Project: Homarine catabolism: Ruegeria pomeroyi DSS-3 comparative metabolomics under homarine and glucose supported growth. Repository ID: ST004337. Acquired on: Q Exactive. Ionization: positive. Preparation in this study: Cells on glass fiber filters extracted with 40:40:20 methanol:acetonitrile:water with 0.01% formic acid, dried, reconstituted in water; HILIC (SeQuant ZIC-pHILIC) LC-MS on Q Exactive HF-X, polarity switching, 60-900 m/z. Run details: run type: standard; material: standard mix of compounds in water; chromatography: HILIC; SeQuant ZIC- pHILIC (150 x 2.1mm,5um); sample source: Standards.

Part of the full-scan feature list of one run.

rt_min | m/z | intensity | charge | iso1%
24.21 | 111.0808 | 2.7e4 | - | -
24.21 | 70.0407 | 2.3e4 | - | -
24.21 | 142.0863 | 2.2e4 | - | -
24.21 | 91.0422 | 1.9e4 | - | -
24.22 | 155.9818 | 1.7e5 | - | -
24.22 | 126.0551 | 2.2e4 | - | -
24.22 | 215.0188 | 2.0e4 | - | -
24.22 | 325.9604 | 2.0e4 | - | -
24.22 | 138.0275 | 1.9e4 | - | -
24.22 | 110.0091 | 1.8e4 | - | -
24.22 | 83.0384 | 1.7e4 | - | -
24.24 | 125.9864 | 4.3e4 | - | -
24.24 | 279.1590 | 3.5e4 | - | -
24.24 | 252.1441 | 2.8e4 | - | -
24.24 | 203.9557 | 2.7e4 | - | -
24.24 | 185.0577 | 1.6e4 | - | -
24.24 | 234.1334 | 1.6e4 | - | -
24.25 | 240.9981 | 5.8e4 | - | -
24.25 | 140.0669 | 3.8e4 | - | -
24.25 | 124.0588 | 2.0e4 | - | -
24.25 | 112.0395 | 1.7e4 | - | -
24.27 | 183.0778 | 1.1e5 | - | -
24.27 | 153.0909 | 3.4e4 | - | -
24.27 | 135.1017 | 3.1e4 | - | -
24.27 | 88.0592 | 2.7e4 | - | -
24.27 | 123.0747 | 2.2e4 | - | -
24.27 | 102.1281 | 2.2e4 | - | -
24.27 | 122.0449 | 2.0e4 | - | -
24.28 | 86.0844 | 1.4e5 | - | -
24.28 | 84.0119 | 7.2e4 | - | -
24.28 | 154.9478 | 4.9e4 | - | -
24.30 | 212.9382 | 3.0e4 | - | -
24.30 | 183.0876 | 2.4e4 | - | -
24.30 | 226.7591 | 2.4e4 | - | -
24.30 | 186.9607 | 1.6e4 | - | -
24.31 | 158.0150 | 1.0e5 | - | -
24.31 | 132.9659 | 6.5e4 | - | -
24.31 | 165.0637 | 3.1e4 | - | -
24.31 | 94.5472 | 2.9e4 | - | -
24.31 | 152.1182 | 2.9e4 | - | -
24.31 | 159.0156 | 2.4e4 | - | -
24.31 | 125.0198 | 2.2e4 | - | -
24.33 | 135.0765 | 9.0e4 | - | -
24.33 | 176.0254 | 4.9e4 | - | -
24.33 | 77.0393 | 4.1e4 | - | -
24.33 | 174.0873 | 3.5e4 | - | -
24.33 | 143.0551 | 2.9e4 | - | -
24.33 | 108.0447 | 2.4e4 | - | -
24.34 | 131.0816 | 1.2e5 | - | -
24.34 | 237.0010 | 2.7e4 | - | -
24.34 | 147.0764 | 2.7e4 | - | -
24.34 | 241.0187 | 2.5e4 | - | -
24.34 | 156.9826 | 2.4e4 | - | -
24.36 | 113.9640 | 3.7e4 | - | -
24.36 | 203.9934 | 3.6e4 | - | -
24.36 | 102.0134 | 3.3e4 | - | -
24.36 | 101.0281 | 3.3e4 | - | -
24.36 | 61.0505 | 2.9e4 | - | -
24.36 | 134.9990 | 2.2e4 | - | -
24.36 | 93.0704 | 2.1e4 | - | -
24.36 | 97.0652 | 2.1e4 | - | -
24.36 | 128.1072 | 1.7e4 | - | -
24.36 | 202.0670 | 1.5e4 | - | -
24.37 | 125.0447 | 3.7e4 | - | -
24.37 | 172.9584 | 3.5e4 | - | -
24.37 | 98.0798 | 3.0e4 | - | -
24.37 | 127.0751 | 2.9e4 | - | -
24.37 | 146.0299 | 2.7e4 | - | -
24.37 | 139.0503 | 2.3e4 | - | -
24.37 | 109.0651 | 2.2e4 | - | -
24.37 | 87.0446 | 2.0e4 | - | -
24.37 | 158.0811 | 1.8e4 | - | -
24.37 | 121.0763 | 1.7e4 | - | -
24.39 | 160.0622 | 5.5e4 | - | -
24.39 | 83.5364 | 2.5e4 | - | -
24.39 | 108.0578 | 2.4e4 | - | -
24.39 | 226.0214 | 2.2e4 | - | -
24.39 | 114.9557 | 1.9e4 | - | -
24.39 | 158.1288 | 1.8e4 | - | -
24.40 | 134.0125 | 5.0e4 | - | -
24.40 | 73.0654 | 1.9e4 | - | -
24.40 | 122.9696 | 1.9e4 | - | -
24.40 | 100.0591 | 1.8e4 | - | -
24.42 | 152.1281 | 2.8e4 | - | -
24.42 | 261.9462 | 2.6e4 | - | -
24.42 | 304.9368 | 1.8e4 | - | -
24.42 | 150.1278 | 1.8e4 | - | -
24.43 | 174.1123 | 2.8e4 | - | -
24.43 | 124.0588 | 2.5e4 | - | -
24.43 | 152.1182 | 2.1e4 | - | -
24.43 | 144.1019 | 2.0e4 | - | -
24.45 | 127.0501 | 3.5e4 | - | -
24.45 | 200.0341 | 3.2e4 | - | -
24.45 | 160.0717 | 3.2e4 | - | -
24.45 | 111.0806 | 3.1e4 | - | -
24.45 | 101.9846 | 3.0e4 | - | -
24.45 | 101.0601 | 2.6e4 | - | -
24.45 | 146.0811 | 2.5e4 | - | -
24.45 | 163.0752 | 2.1e4 | - | -
24.45 | 139.1119 | 1.9e4 | - | -
